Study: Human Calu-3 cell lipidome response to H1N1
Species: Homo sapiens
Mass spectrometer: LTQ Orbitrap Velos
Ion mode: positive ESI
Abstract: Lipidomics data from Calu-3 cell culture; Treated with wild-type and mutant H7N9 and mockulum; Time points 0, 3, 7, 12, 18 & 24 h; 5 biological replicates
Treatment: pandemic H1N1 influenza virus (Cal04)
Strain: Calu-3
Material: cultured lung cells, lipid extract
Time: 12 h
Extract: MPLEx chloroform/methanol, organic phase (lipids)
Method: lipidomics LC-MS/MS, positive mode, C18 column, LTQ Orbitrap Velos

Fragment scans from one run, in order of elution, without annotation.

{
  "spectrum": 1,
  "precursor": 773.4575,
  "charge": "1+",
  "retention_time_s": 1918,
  "peak_list": [[184.004,100],[185.041,19],[508.308,9],[567.143,9],[585.223,8],[593.766,8],[611.684,14],[613.051,9],[626.512,8],[688.779,9],[693.567,11],[713.385,27],[714.661,34],[725.143,10],[737.548,12],[751.644,10],[755.492,38],[756.415,12]]
}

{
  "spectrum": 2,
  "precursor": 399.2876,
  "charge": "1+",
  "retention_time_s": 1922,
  "peak_list": [[199.016,12],[255.162,13],[299.099,100],[339.135,5],[381.200,18]]
}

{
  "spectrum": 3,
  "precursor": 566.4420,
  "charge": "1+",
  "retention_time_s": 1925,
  "peak_list": [[104.107,100],[105.110,23],[176.106,8],[184.073,20],[274.260,6],[281.770,5],[292.855,6],[299.134,6],[333.156,6],[419.409,7],[462.566,9],[480.745,6],[566.450,43]]
}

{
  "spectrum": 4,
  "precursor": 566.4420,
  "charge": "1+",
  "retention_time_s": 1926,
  "peak_list": [[366.333,5],[369.270,100],[372.032,5],[481.118,6],[506.280,7],[507.171,8],[508.302,5],[521.957,5],[522.993,6],[548.320,37],[549.368,42],[558.113,4]]
}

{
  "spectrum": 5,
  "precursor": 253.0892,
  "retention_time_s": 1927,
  "peak_list": [[95.085,8],[98.984,5],[108.927,48],[116.968,27],[126.937,10],[132.963,14],[150.956,9],[150.974,4],[168.984,100],[193.002,18],[195.036,27],[196.169,7],[197.116,6],[211.030,13],[229.887,5],[229.924,40],[235.166,7],[239.919,9]]
}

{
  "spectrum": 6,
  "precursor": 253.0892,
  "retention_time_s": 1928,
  "peak_list": [[59.086,13],[149.933,4],[169.048,7],[174.965,9],[176.973,18],[179.149,8],[193.049,39],[194.989,48],[207.251,7],[210.990,100],[217.258,25],[235.116,90],[236.125,7]]
}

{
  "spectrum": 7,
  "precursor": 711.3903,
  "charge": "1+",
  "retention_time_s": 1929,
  "peak_list": [[425.418,24],[445.372,19],[521.451,31],[541.508,18],[564.590,19],[571.502,24],[587.075,30],[593.556,25],[613.014,21],[613.693,42],[625.981,57],[647.887,20],[648.788,33],[651.323,81],[667.204,50],[669.247,20],[679.407,24],[693.232,100]]
}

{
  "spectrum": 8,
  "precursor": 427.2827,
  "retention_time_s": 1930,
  "peak_list": [[128.955,14],[269.168,100],[287.161,24],[409.327,8],[410.214,4]]
}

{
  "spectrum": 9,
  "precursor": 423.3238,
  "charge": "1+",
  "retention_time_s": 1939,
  "peak_list": [[311.059,8],[321.025,8],[335.092,5],[349.329,12],[351.355,5],[361.011,5],[363.159,22],[363.977,9],[365.127,9],[367.179,11],[377.258,6],[379.450,9],[380.825,5],[387.338,15],[393.151,6],[405.233,100],[406.287,29],[415.363,12]]
}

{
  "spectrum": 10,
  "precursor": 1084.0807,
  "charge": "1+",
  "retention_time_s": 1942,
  "peak_list": [[495.509,43],[507.851,36],[732.123,30],[764.294,33],[778.466,39],[836.677,66],[884.501,33],[952.791,69],[962.234,34],[990.820,30],[999.245,76],[1004.633,42],[1040.333,69],[1044.810,45],[1047.987,30],[1063.182,83],[1065.644,100],[1067.315,53]]
}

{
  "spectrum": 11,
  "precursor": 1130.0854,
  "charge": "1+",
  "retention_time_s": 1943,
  "peak_list": [[417.720,27],[477.202,43],[547.380,30],[575.001,54],[666.535,36],[787.807,38],[862.183,46],[944.137,71],[1000.784,28],[1067.054,29],[1070.527,42],[1091.337,37],[1095.335,28],[1097.981,29],[1112.715,100],[1115.462,39],[1119.538,33],[1121.263,26]]
}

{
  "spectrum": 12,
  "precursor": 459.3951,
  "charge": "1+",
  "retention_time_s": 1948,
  "peak_list": [[166.992,11],[307.189,11],[319.219,8],[321.276,9],[340.371,14],[383.244,11],[389.429,8],[399.157,17],[400.097,7],[401.054,12],[403.136,100],[404.251,8],[415.437,12],[432.363,9],[436.776,8],[441.294,50],[442.263,47],[443.297,9]]
}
